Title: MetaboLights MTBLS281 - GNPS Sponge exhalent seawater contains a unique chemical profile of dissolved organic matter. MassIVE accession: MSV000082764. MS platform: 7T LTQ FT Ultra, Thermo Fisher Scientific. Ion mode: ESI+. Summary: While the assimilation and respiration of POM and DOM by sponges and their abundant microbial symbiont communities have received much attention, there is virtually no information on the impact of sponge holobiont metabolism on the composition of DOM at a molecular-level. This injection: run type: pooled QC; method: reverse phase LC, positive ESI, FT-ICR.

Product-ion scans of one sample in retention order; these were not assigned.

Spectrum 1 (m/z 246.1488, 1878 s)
109.024 , 35; 124.058 , 96; 136.991 , 30; 138.119 , 30;
147.894 , 62; 149.091 , 31; 150.191 , 39; 159.942 , 35;
162.110 , 45; 168.003 , 45; 173.058 , 51; 175.070 , 70;
177.125 , 56; 178.072 , 70; 179.166 , 29; 187.031 , 95;
188.094 , 112; 189.012 , 86; 190.184 , 100; 191.144 , 43;
192.113 , 33; 201.008 , 181; 202.158 , 197; 203.173 , 167;
204.063 , 116; 205.145 , 225; 205.998 , 77; 216.126 , 115;
217.198 , 134; 219.243 , 157; 228.100 , 154; 229.110 , 999;
230.144 , 222; 230.959 , 41; 232.183 , 57; 233.158 , 32

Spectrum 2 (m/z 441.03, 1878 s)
245.286 , 108; 251.089 , 107; 259.270 , 87; 272.102 , 146;
303.219 , 72; 308.208 , 76; 316.145 , 102; 318.223 , 87;
324.016 , 87; 329.200 , 81; 350.126 , 80; 353.273 , 95;
359.208 , 99; 360.080 , 126; 369.291 , 79; 371.087 , 76;
373.117 , 99; 378.210 , 99; 379.317 , 104; 381.139 , 254;
382.215 , 222; 383.076 , 84; 393.190 , 117; 394.267 , 179;
395.387 , 208; 396.279 , 191; 397.140 , 360; 398.086 , 178;
404.256 , 73; 408.101 , 175; 412.282 , 130; 414.271 , 101;
422.227 , 739; 423.198 , 999; 424.187 , 247; 425.046 , 146

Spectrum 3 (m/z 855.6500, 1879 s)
289.082 , 486; 303.152 , 392; 348.250 , 271; 413.252 , 772;
425.209 , 219; 445.308 , 341; 447.324 , 398; 464.887 , 218;
474.139 , 262; 476.405 , 485; 505.242 , 233; 524.266 , 370;
527.318 , 202; 529.205 , 295; 530.649 , 370; 536.154 , 239;
553.316 , 292; 559.352 , 919; 562.926 , 225; 573.174 , 266;
580.399 , 190; 585.256 , 190; 600.234 , 210; 629.173 , 211;
635.341 , 389; 643.401 , 305; 693.574 , 334; 716.081 , 325;
753.407 , 575; 787.302 , 732; 795.506 , 232; 797.380 , 631;
808.862 , 199; 811.659 , 242; 819.175 , 492; 837.197 , 999

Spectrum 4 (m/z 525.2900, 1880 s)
242.116 , 20; 252.998 , 25; 315.056 , 25; 322.112 , 18;
341.239 , 21; 343.426 , 22; 370.341 , 23; 379.135 , 41;
379.945 , 21; 402.126 , 37; 421.989 , 22; 425.151 , 92;
435.447 , 21; 437.466 , 19; 438.278 , 27; 443.298 , 29;
450.452 , 35; 453.369 , 27; 457.171 , 60; 463.120 , 45;
464.328 , 58; 465.549 , 29; 478.389 , 65; 479.130 , 43;
480.232 , 48; 481.253 , 178; 482.330 , 88; 483.154 , 53;
485.498 , 25; 489.320 , 95; 494.032 , 18; 497.231 , 98;
498.257 , 33; 507.159 , 346; 508.273 , 161; 525.289 , 999

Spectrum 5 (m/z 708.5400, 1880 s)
259.168 , 89; 325.153 , 89; 334.276 , 162; 340.099 , 160;
376.882 , 136; 381.018 , 233; 411.184 , 141; 413.258 , 129;
423.256 , 128; 465.237 , 122; 479.330 , 104; 485.238 , 134;
512.200 , 93; 523.477 , 135; 539.490 , 123; 550.727 , 203;
552.528 , 95; 562.640 , 154; 565.447 , 126; 588.596 , 111;
589.176 , 112; 591.382 , 164; 592.237 , 115; 607.497 , 115;
617.197 , 92; 634.421 , 159; 636.565 , 111; 648.545 , 181;
650.386 , 95; 659.311 , 323; 661.993 , 107; 663.308 , 999;
665.352 , 162; 680.711 , 248; 690.418 , 400; 691.129 , 334

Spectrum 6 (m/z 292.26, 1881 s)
145.082 , 36; 150.094 , 21; 164.067 , 22; 174.193 , 31;
178.146 , 20; 180.218 , 37; 192.087 , 23; 194.227 , 22;
200.191 , 23; 202.099 , 27; 204.861 , 21; 206.057 , 33;
217.954 , 45; 219.105 , 999; 220.071 , 48; 227.928 , 41;
231.994 , 65; 233.032 , 66; 234.134 , 67; 246.201 , 127;
246.997 , 78; 248.274 , 73; 249.124 , 64; 250.045 , 31;
251.222 , 24; 256.180 , 29; 260.173 , 39; 262.205 , 36;
263.156 , 30; 264.036 , 72; 265.174 , 23; 274.059 , 410;
275.240 , 321; 276.112 , 35; 277.029 , 36; 278.168 , 27

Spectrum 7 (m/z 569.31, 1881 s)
229.079 , 264; 292.297 , 167; 340.966 , 181; 349.131 , 347;
379.204 , 334; 384.343 , 202; 387.099 , 263; 389.113 , 217;
393.214 , 182; 415.428 , 192; 423.363 , 180; 431.177 , 259;
437.237 , 171; 442.209 , 221; 447.297 , 204; 455.022 , 401;
457.439 , 303; 459.149 , 217; 468.363 , 235; 469.166 , 172;
474.450 , 174; 483.418 , 168; 491.400 , 191; 495.093 , 227;
501.120 , 264; 508.416 , 172; 511.132 , 346; 523.289 , 999;
524.522 , 710; 525.259 , 378; 526.218 , 539; 533.261 , 484;
541.208 , 323; 550.350 , 487; 551.183 , 997; 552.015 , 723

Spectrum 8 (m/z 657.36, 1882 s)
267.159 , 77; 289.079 , 110; 292.906 , 83; 319.232 , 111;
337.267 , 90; 338.301 , 100; 355.198 , 94; 372.370 , 178;
375.933 , 76; 385.094 , 259; 387.236 , 88; 394.099 , 80;
414.077 , 142; 444.416 , 146; 495.319 , 114; 507.312 , 118;
514.326 , 85; 518.353 , 126; 524.342 , 108; 525.182 , 165;
553.257 , 131; 555.495 , 235; 572.466 , 91; 589.135 , 293;
594.338 , 151; 595.368 , 167; 598.204 , 315; 611.025 , 220;
613.306 , 193; 614.344 , 141; 616.231 , 248; 630.157 , 86;
638.583 , 258; 639.367 , 999; 640.208 , 278; 648.041 , 218

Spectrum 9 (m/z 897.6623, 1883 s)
372.371 , 460; 401.260 , 384; 402.285 , 202; 425.290 , 205;
439.151 , 645; 456.995 , 414; 491.246 , 358; 493.052 , 373;
505.336 , 301; 506.075 , 736; 507.460 , 267; 538.182 , 315;
546.375 , 220; 549.163 , 735; 551.278 , 493; 553.411 , 380;
561.085 , 280; 569.418 , 184; 570.667 , 395; 576.335 , 293;
621.281 , 284; 629.918 , 198; 641.619 , 419; 652.328 , 198;
660.208 , 413; 701.220 , 509; 711.335 , 228; 796.195 , 313;
829.712 , 265; 830.714 , 888; 852.581 , 207; 854.742 , 205;
862.285 , 231; 874.861 , 960; 880.079 , 999; 880.762 , 285

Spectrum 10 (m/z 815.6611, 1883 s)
311.015 , 360; 324.115 , 152; 332.221 , 301; 342.044 , 299;
378.028 , 358; 406.296 , 235; 408.254 , 135; 423.396 , 276;
425.329 , 133; 449.065 , 194; 470.454 , 155; 471.929 , 255;
476.250 , 250; 502.397 , 241; 506.308 , 202; 507.979 , 178;
566.531 , 193; 577.641 , 175; 591.956 , 160; 599.472 , 335;
655.375 , 188; 680.166 , 203; 684.346 , 152; 697.652 , 142;
738.501 , 132; 758.077 , 999; 758.607 , 138; 769.948 , 133;
773.313 , 324; 774.131 , 508; 774.720 , 215; 776.071 , 185;
780.334 , 600; 786.394 , 315; 798.330 , 837; 800.782 , 354

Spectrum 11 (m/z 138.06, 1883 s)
54.952 , 125; 55.936 , 149; 93.090 , 104; 93.928 , 263;
95.008 , 119; 95.978 , 948; 96.928 , 999; 110.000 , 838;
119.927 , 227; 121.081 , 417; 123.037 , 66; 128.944 , 154;
130.115 , 161

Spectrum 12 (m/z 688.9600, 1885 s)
309.360 , 145; 312.206 , 380; 352.998 , 238; 377.129 , 152;
393.340 , 136; 404.091 , 250; 427.393 , 186; 432.169 , 193;
467.019 , 244; 480.503 , 133; 493.376 , 132; 494.516 , 139;
497.357 , 147; 501.736 , 247; 527.080 , 300; 530.438 , 178;
539.540 , 178; 542.443 , 201; 560.264 , 141; 561.255 , 332;
579.056 , 202; 588.999 , 231; 592.231 , 160; 606.258 , 217;
615.310 , 207; 620.261 , 153; 629.295 , 281; 642.136 , 158;
643.261 , 476; 644.339 , 161; 644.852 , 191; 653.035 , 271;
659.188 , 164; 661.596 , 282; 670.302 , 737; 671.340 , 999

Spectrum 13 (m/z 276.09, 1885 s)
162.154 , 92; 163.021 , 59; 172.971 , 69; 175.022 , 62;
176.096 , 69; 178.221 , 51; 179.183 , 58; 180.034 , 74;
190.024 , 126; 191.220 , 73; 191.957 , 124; 193.242 , 50;
203.196 , 140; 204.152 , 78; 212.181 , 62; 214.128 , 73;
215.122 , 96; 216.024 , 325; 217.213 , 158; 218.230 , 84;
219.188 , 76; 220.146 , 87; 229.062 , 126; 230.133 , 340;
231.085 , 280; 232.220 , 207; 233.254 , 200; 234.150 , 155;
240.243 , 53; 247.161 , 135; 248.188 , 219; 257.116 , 322;
258.181 , 999; 259.164 , 255; 260.183 , 86; 261.191 , 154

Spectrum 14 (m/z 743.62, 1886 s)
342.327 , 185; 365.429 , 224; 367.245 , 180; 403.095 , 227;
409.987 , 293; 437.465 , 433; 466.908 , 323; 478.439 , 238;
486.158 , 321; 489.326 , 296; 501.375 , 498; 508.447 , 356;
518.351 , 316; 553.185 , 227; 573.534 , 257; 586.072 , 265;
597.428 , 249; 598.308 , 304; 599.919 , 193; 613.455 , 416;
615.610 , 530; 620.680 , 208; 642.395 , 280; 648.225 , 380;
655.408 , 423; 675.268 , 451; 681.258 , 270; 697.442 , 262;
699.369 , 710; 700.501 , 873; 702.038 , 474; 716.242 , 227;
717.232 , 294; 725.260 , 999; 725.925 , 953; 727.245 , 220

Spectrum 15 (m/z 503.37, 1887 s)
193.021 , 192; 207.030 , 85; 296.137 , 69; 299.055 , 86;
319.137 , 96; 341.144 , 79; 343.199 , 98; 349.906 , 83;
367.109 , 62; 371.243 , 67; 375.226 , 62; 376.291 , 77;
386.826 , 72; 413.209 , 64; 419.420 , 63; 420.350 , 98;
421.058 , 71; 423.350 , 64; 429.168 , 129; 435.119 , 91;
444.219 , 309; 445.191 , 101; 457.221 , 209; 458.410 , 166;
459.308 , 353; 460.402 , 75; 461.303 , 140; 468.136 , 67;
471.106 , 97; 475.315 , 136; 476.253 , 132; 477.278 , 104;
485.280 , 933; 486.174 , 438; 487.136 , 999; 493.719 , 99

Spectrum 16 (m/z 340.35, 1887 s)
175.084 , 75; 176.878 , 62; 182.121 , 129; 216.109 , 76;
223.228 , 72; 227.044 , 92; 228.181 , 95; 236.157 , 73;
240.200 , 68; 242.071 , 72; 254.142 , 83; 255.026 , 70;
256.096 , 111; 268.781 , 88; 270.243 , 67; 276.176 , 101;
279.066 , 83; 280.147 , 124; 281.072 , 242; 282.061 , 79;
284.068 , 104; 294.191 , 136; 295.191 , 193; 296.226 , 343;
297.279 , 175; 298.224 , 156; 299.155 , 122; 304.283 , 107;
305.224 , 441; 311.019 , 63; 312.331 , 171; 313.061 , 185;
322.185 , 870; 323.238 , 999; 324.270 , 105; 325.017 , 71

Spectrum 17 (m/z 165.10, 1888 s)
82.969 , 251; 122.062 , 52; 123.020 , 328; 123.914 , 999;
137.107 , 192; 137.869 , 55; 147.042 , 84; 148.008 , 918

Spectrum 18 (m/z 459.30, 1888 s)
204.055 , 55; 252.147 , 132; 313.064 , 85; 316.032 , 48;
322.347 , 55; 326.942 , 56; 327.923 , 61; 329.370 , 64;
330.219 , 48; 339.094 , 75; 341.300 , 64; 356.104 , 48;
359.280 , 85; 370.141 , 55; 371.181 , 77; 374.219 , 53;
375.211 , 94; 387.386 , 64; 391.050 , 105; 394.315 , 52;
399.447 , 50; 400.337 , 81; 403.177 , 123; 410.402 , 53;
413.289 , 155; 414.189 , 116; 415.135 , 232; 416.092 , 223;
417.029 , 69; 424.295 , 65; 430.357 , 83; 431.237 , 121;
432.091 , 113; 440.217 , 131; 441.189 , 999; 442.203 , 692

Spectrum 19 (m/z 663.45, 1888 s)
235.146 , 42; 264.009 , 43; 327.199 , 60; 336.143 , 80;
388.896 , 39; 403.047 , 44; 410.350 , 69; 475.484 , 43;
521.207 , 48; 526.954 , 38; 527.846 , 41; 536.221 , 82;
550.768 , 80; 551.304 , 502; 553.451 , 38; 562.010 , 74;
565.409 , 37; 566.214 , 55; 578.103 , 64; 591.467 , 79;
592.484 , 44; 595.058 , 55; 600.799 , 43; 602.522 , 145;
603.542 , 56; 605.573 , 39; 607.229 , 999; 612.730 , 47;
617.640 , 51; 619.219 , 103; 620.298 , 96; 621.633 , 64;
628.557 , 124; 635.491 , 64; 645.552 , 100; 646.344 , 103

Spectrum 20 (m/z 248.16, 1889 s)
110.096 , 44; 135.038 , 33; 147.950 , 31; 150.034 , 41;
160.059 , 80; 164.082 , 110; 176.098 , 66; 176.936 , 77;
178.148 , 55; 180.173 , 37; 188.061 , 128; 188.897 , 46;
190.161 , 44; 191.030 , 58; 192.184 , 134; 202.119 , 129;
203.088 , 159; 204.042 , 185; 204.997 , 131; 205.993 , 223;
207.156 , 89; 212.094 , 39; 217.993 , 53; 219.183 , 51;
220.081 , 234; 230.069 , 999; 230.962 , 263; 233.011 , 98;
238.828 , 44; 239.810 , 30

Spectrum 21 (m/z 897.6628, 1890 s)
375.182 , 369; 429.282 , 336; 445.208 , 249; 451.373 , 293;
465.240 , 267; 491.213 , 251; 508.976 , 538; 512.820 , 305;
521.156 , 239; 534.989 , 380; 545.250 , 207; 561.441 , 158;
640.605 , 999; 663.171 , 263; 676.232 , 777; 687.585 , 350;
698.425 , 309; 759.400 , 399; 805.314 , 535; 814.726 , 570;
837.036 , 171; 853.429 , 510; 869.552 , 438; 879.043 , 546

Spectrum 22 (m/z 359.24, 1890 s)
205.112 , 81; 210.268 , 79; 214.033 , 77; 218.020 , 115;
229.159 , 81; 234.234 , 91; 246.174 , 105; 260.270 , 91;
261.161 , 95; 270.316 , 102; 271.204 , 84; 272.057 , 104;
274.258 , 77; 275.983 , 77; 277.060 , 92; 278.230 , 151;
282.108 , 79; 285.339 , 85; 286.055 , 98; 288.051 , 153;
290.143 , 80; 300.171 , 337; 301.056 , 113; 302.137 , 119;
313.164 , 161; 314.104 , 322; 315.157 , 276; 316.213 , 269;
317.356 , 197; 318.350 , 71; 330.199 , 84; 331.288 , 191;
332.252 , 110; 340.214 , 108; 341.169 , 999; 342.154 , 703

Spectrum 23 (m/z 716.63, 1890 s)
340.226 , 223; 383.312 , 534; 389.267 , 251; 395.889 , 248;
397.294 , 254; 414.099 , 199; 432.160 , 278; 454.400 , 147;
465.980 , 494; 470.219 , 187; 471.369 , 158; 479.218 , 171;
502.287 , 310; 508.062 , 168; 522.398 , 194; 580.200 , 185;
584.039 , 147; 601.313 , 146; 607.412 , 201; 618.281 , 170;
619.344 , 267; 628.496 , 276; 634.348 , 392; 640.448 , 214;
652.743 , 165; 657.179 , 180; 659.234 , 225; 668.242 , 327;
670.706 , 211; 671.393 , 163; 672.461 , 340; 680.257 , 197;
686.488 , 138; 697.906 , 350; 698.540 , 640; 699.170 , 999

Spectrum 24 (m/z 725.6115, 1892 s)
216.956 , 71; 327.028 , 78; 332.893 , 68; 375.186 , 120;
385.122 , 71; 390.166 , 81; 403.062 , 63; 414.212 , 72;
415.305 , 89; 429.199 , 183; 431.182 , 999; 445.285 , 93;
447.275 , 88; 448.169 , 60; 449.050 , 78; 449.764 , 65;
458.246 , 49; 461.225 , 70; 473.290 , 102; 492.979 , 66;
556.233 , 93; 573.590 , 80; 628.327 , 48; 637.508 , 86;
641.287 , 57; 646.063 , 82; 650.605 , 92; 657.218 , 129;
667.314 , 74; 671.191 , 63; 674.489 , 49; 679.234 , 122;
681.516 , 110; 701.668 , 47; 707.529 , 298; 708.387 , 56

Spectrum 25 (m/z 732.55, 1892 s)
305.227 , 283; 312.204 , 165; 324.393 , 388; 351.236 , 500;
368.080 , 393; 369.420 , 208; 394.393 , 259; 396.165 , 208;
398.266 , 241; 405.966 , 432; 423.120 , 263; 456.166 , 468;
457.340 , 196; 469.208 , 160; 478.567 , 367; 480.172 , 162;
510.228 , 224; 538.307 , 450; 545.733 , 238; 570.120 , 176;
573.201 , 217; 581.237 , 374; 586.674 , 171; 596.167 , 197;
604.664 , 261; 608.206 , 165; 630.490 , 309; 632.204 , 219;
647.534 , 318; 672.383 , 343; 673.083 , 268; 684.592 , 205;
686.793 , 362; 688.640 , 440; 704.141 , 659; 714.301 , 999

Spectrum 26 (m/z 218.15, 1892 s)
119.136 , 64; 120.966 , 49; 123.026 , 102; 125.886 , 75;
133.983 , 140; 135.007 , 54; 135.900 , 125; 139.034 , 49;
146.962 , 60; 148.009 , 232; 149.085 , 67; 150.100 , 54;
158.127 , 90; 159.170 , 99; 159.899 , 256; 161.178 , 66;
161.989 , 368; 163.163 , 47; 172.047 , 185; 173.043 , 202;
174.029 , 513; 175.065 , 125; 176.075 , 544; 177.079 , 210;
185.184 , 74; 188.239 , 152; 189.044 , 175; 189.982 , 551;
191.139 , 171; 195.925 , 52; 200.182 , 999; 200.969 , 564;
202.145 , 146; 203.029 , 309; 209.801 , 67

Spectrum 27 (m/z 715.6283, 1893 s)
323.017 , 728; 344.301 , 366; 369.002 , 459; 377.090 , 644;
391.021 , 299; 436.688 , 315; 439.194 , 515; 453.703 , 496;
513.053 , 486; 525.160 , 581; 560.915 , 318; 565.005 , 273;
569.497 , 587; 576.897 , 559; 586.343 , 308; 587.525 , 816;
589.372 , 448; 603.233 , 298; 606.412 , 341; 613.433 , 326;
618.132 , 453; 628.250 , 331; 653.172 , 561; 654.191 , 488;
655.043 , 323; 657.487 , 983; 658.251 , 443; 661.241 , 336;
671.343 , 759; 672.016 , 509; 679.872 , 496; 687.573 , 282;
688.466 , 405; 692.034 , 411; 697.212 , 999; 698.377 , 332

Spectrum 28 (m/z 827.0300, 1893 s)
310.115 , 159; 362.247 , 326; 370.078 , 314; 408.253 , 457;
425.370 , 189; 466.394 , 188; 474.345 , 295; 493.301 , 302;
494.974 , 195; 497.047 , 313; 526.499 , 336; 544.381 , 319;
554.279 , 422; 574.394 , 377; 578.259 , 230; 586.119 , 223;
593.036 , 182; 596.077 , 214; 624.466 , 345; 634.315 , 179;
644.877 , 531; 690.410 , 225; 701.202 , 213; 709.066 , 169;
712.343 , 649; 731.229 , 315; 759.317 , 274; 766.328 , 239;
769.242 , 428; 771.758 , 313; 780.318 , 360; 783.653 , 999;
796.137 , 390; 799.585 , 230; 808.520 , 328; 809.122 , 289

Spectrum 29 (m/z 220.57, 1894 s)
114.063 , 61; 122.143 , 124; 123.007 , 68; 134.957 , 72;
136.025 , 76; 136.858 , 49; 147.128 , 43; 148.092 , 90;
149.132 , 84; 150.006 , 157; 151.029 , 109; 160.139 , 128;
161.089 , 224; 162.116 , 218; 163.166 , 143; 164.136 , 150;
165.211 , 62; 174.164 , 56; 175.016 , 62; 176.156 , 224;
177.080 , 350; 178.076 , 355; 179.050 , 283; 180.098 , 65;
188.175 , 54; 189.027 , 61; 190.146 , 72; 191.062 , 178;
192.100 , 320; 193.092 , 185; 200.096 , 82; 202.086 , 861;
203.075 , 999; 204.192 , 558; 204.966 , 201; 218.149 , 41

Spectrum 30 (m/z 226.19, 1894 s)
101.918 , 73; 107.111 , 63; 111.933 , 50; 127.989 , 60;
139.928 , 155; 152.109 , 118; 155.084 , 165; 156.011 , 46;
162.871 , 51; 165.013 , 50; 165.985 , 280; 166.845 , 276;
169.189 , 68; 170.160 , 174; 180.090 , 238; 181.070 , 213;
182.986 , 53; 184.005 , 346; 185.045 , 551; 189.895 , 151;
191.087 , 142; 194.084 , 85; 196.150 , 122; 197.176 , 65;
198.068 , 709; 205.127 , 80; 208.082 , 999; 209.197 , 430;
211.110 , 296; 212.068 , 72; 217.235 , 138

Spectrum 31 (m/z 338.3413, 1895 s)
121.106 , 26; 125.045 , 26; 135.054 , 39; 137.163 , 39;
138.985 , 27; 149.103 , 28; 163.133 , 32; 181.041 , 27;
184.076 , 50; 191.160 , 26; 212.151 , 61; 226.198 , 39;
240.117 , 41; 254.177 , 72; 256.214 , 29; 265.103 , 34;
266.256 , 30; 268.257 , 61; 278.213 , 36; 279.149 , 42;
280.173 , 26; 282.158 , 56; 293.257 , 74; 294.264 , 54;
295.281 , 54; 296.259 , 55; 297.195 , 28; 302.275 , 30;
303.308 , 565; 309.019 , 30; 310.120 , 36; 311.332 , 85;
320.162 , 263; 321.235 , 999; 323.088 , 28; 324.059 , 30

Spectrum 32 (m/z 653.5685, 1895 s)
254.215 , 32; 323.363 , 45; 337.395 , 55; 341.232 , 45;
355.211 , 64; 373.251 , 28; 380.179 , 30; 383.312 , 37;
453.220 , 30; 477.219 , 28; 479.094 , 35; 482.440 , 55;
507.426 , 46; 510.069 , 32; 516.926 , 41; 517.489 , 36;
525.404 , 48; 539.632 , 39; 554.372 , 42; 561.450 , 29;
579.455 , 38; 584.957 , 65; 593.331 , 57; 595.284 , 65;
598.271 , 27; 606.520 , 38; 607.376 , 79; 608.132 , 60;
609.207 , 63; 611.059 , 46; 625.314 , 51; 626.621 , 55;
635.322 , 197; 636.198 , 144; 638.218 , 53; 653.571 , 999

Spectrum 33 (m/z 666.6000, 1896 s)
293.170 , 210; 296.219 , 238; 301.991 , 271; 334.334 , 188;
414.366 , 335; 429.265 , 445; 463.022 , 384; 474.452 , 218;
490.261 , 333; 506.488 , 206; 507.451 , 244; 521.246 , 224;
528.143 , 366; 529.182 , 292; 534.416 , 246; 538.447 , 289;
539.398 , 272; 543.187 , 259; 545.480 , 235; 567.815 , 380;
581.331 , 319; 582.079 , 470; 583.646 , 222; 598.566 , 245;
602.470 , 422; 603.355 , 302; 606.163 , 603; 607.399 , 384;
608.574 , 451; 620.024 , 206; 621.286 , 245; 622.166 , 235;
623.251 , 225; 630.621 , 489; 648.195 , 999; 649.464 , 783

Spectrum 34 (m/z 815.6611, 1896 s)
262.324 , 187; 317.343 , 156; 329.383 , 233; 343.232 , 282;
421.194 , 226; 456.188 , 199; 461.358 , 693; 480.476 , 167;
493.096 , 188; 501.008 , 428; 505.152 , 197; 509.347 , 199;
519.467 , 397; 523.278 , 193; 558.302 , 185; 625.428 , 171;
641.757 , 488; 671.966 , 211; 687.147 , 405; 688.887 , 243;
703.411 , 245; 709.002 , 234; 717.340 , 173; 733.826 , 188;
747.489 , 246; 751.900 , 207; 754.737 , 199; 757.234 , 999;
757.826 , 189; 771.485 , 257; 773.164 , 701; 774.975 , 206;
775.571 , 197; 787.277 , 194; 797.283 , 535; 797.829 , 204

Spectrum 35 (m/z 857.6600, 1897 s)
341.284 , 564; 373.076 , 408; 411.288 , 376; 436.094 , 432;
455.119 , 255; 484.009 , 752; 489.372 , 702; 490.017 , 383;
493.171 , 393; 501.494 , 239; 507.448 , 361; 521.098 , 999;
537.318 , 276; 549.555 , 397; 555.052 , 563; 561.362 , 676;
623.559 , 372; 642.579 , 320; 683.149 , 488; 720.561 , 379;
725.493 , 640; 729.719 , 470; 757.213 , 199; 773.995 , 568;
775.167 , 320; 779.651 , 277; 785.279 , 331; 786.351 , 365;
793.651 , 581; 795.342 , 448; 813.301 , 525; 815.044 , 952;
815.888 , 758; 828.864 , 208; 838.872 , 603; 839.424 , 361

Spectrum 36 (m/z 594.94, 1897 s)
267.137 , 211; 369.012 , 222; 379.101 , 273; 391.048 , 208;
420.433 , 427; 425.212 , 265; 449.019 , 596; 451.111 , 173;
457.244 , 186; 466.399 , 222; 472.231 , 183; 487.673 , 178;
491.433 , 244; 497.214 , 280; 507.256 , 207; 509.152 , 182;
510.417 , 185; 512.591 , 358; 514.869 , 198; 526.384 , 195;
527.130 , 302; 534.401 , 252; 536.346 , 323; 537.363 , 208;
547.485 , 251; 548.276 , 231; 549.108 , 567; 550.205 , 999;
551.283 , 649; 552.385 , 161; 559.178 , 363; 566.557 , 183;
567.331 , 307; 576.195 , 920; 577.347 , 696; 578.228 , 300

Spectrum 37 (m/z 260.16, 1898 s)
151.153 , 61; 159.077 , 81; 159.855 , 74; 162.036 , 65;
166.077 , 67; 174.032 , 153; 175.970 , 82; 178.129 , 149;
186.049 , 105; 188.004 , 84; 199.991 , 155; 201.083 , 300;
201.996 , 233; 203.064 , 105; 204.159 , 132; 214.223 , 212;
215.139 , 229; 216.109 , 271; 217.052 , 244; 218.133 , 353;
218.979 , 134; 220.099 , 64; 224.242 , 89; 228.234 , 98;
229.051 , 114; 230.289 , 67; 231.016 , 240; 232.112 , 348;
233.183 , 119; 241.111 , 112; 242.162 , 999; 243.172 , 463;
244.002 , 82; 245.256 , 322; 246.105 , 66; 251.092 , 117

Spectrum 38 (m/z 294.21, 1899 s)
114.025 , 55; 135.077 , 58; 150.976 , 60; 154.158 , 70;
163.136 , 66; 174.116 , 71; 178.089 , 114; 180.022 , 89;
193.104 , 59; 197.102 , 87; 206.179 , 157; 208.044 , 55;
218.074 , 61; 220.137 , 184; 221.140 , 93; 223.047 , 69;
226.047 , 71; 234.054 , 112; 235.107 , 143; 236.110 , 75;
247.304 , 63; 248.135 , 112; 249.208 , 120; 250.205 , 376;
251.085 , 188; 252.004 , 213; 252.852 , 79; 264.143 , 71;
266.143 , 344; 267.222 , 180; 275.251 , 65; 276.106 , 999;
277.066 , 469; 278.087 , 95; 278.801 , 68; 280.200 , 55

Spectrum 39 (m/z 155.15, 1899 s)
58.918 , 21; 68.947 , 20; 71.921 , 20; 72.928 , 999;
82.079 , 27; 84.946 , 18; 95.037 , 38; 97.869 , 37;
110.140 , 23; 112.012 , 73; 112.971 , 50; 113.888 , 331;
126.900 , 47; 136.997 , 85; 137.921 , 166; 139.044 , 31

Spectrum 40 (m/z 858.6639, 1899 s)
310.372 , 595; 391.242 , 398; 392.119 , 212; 396.200 , 232;
410.195 , 190; 416.480 , 212; 432.267 , 222; 434.296 , 372;
453.333 , 175; 463.171 , 282; 479.409 , 370; 480.202 , 519;
491.160 , 316; 492.421 , 999; 502.420 , 153; 507.081 , 208;
557.124 , 181; 647.381 , 483; 683.443 , 137; 688.491 , 159;
693.047 , 377; 696.364 , 391; 716.613 , 238; 724.997 , 151;
726.536 , 160; 751.047 , 143; 754.313 , 208; 755.865 , 214;
761.309 , 453; 799.337 , 191; 812.046 , 628; 812.728 , 178;
814.379 , 472; 835.753 , 668; 839.866 , 522; 840.502 , 495
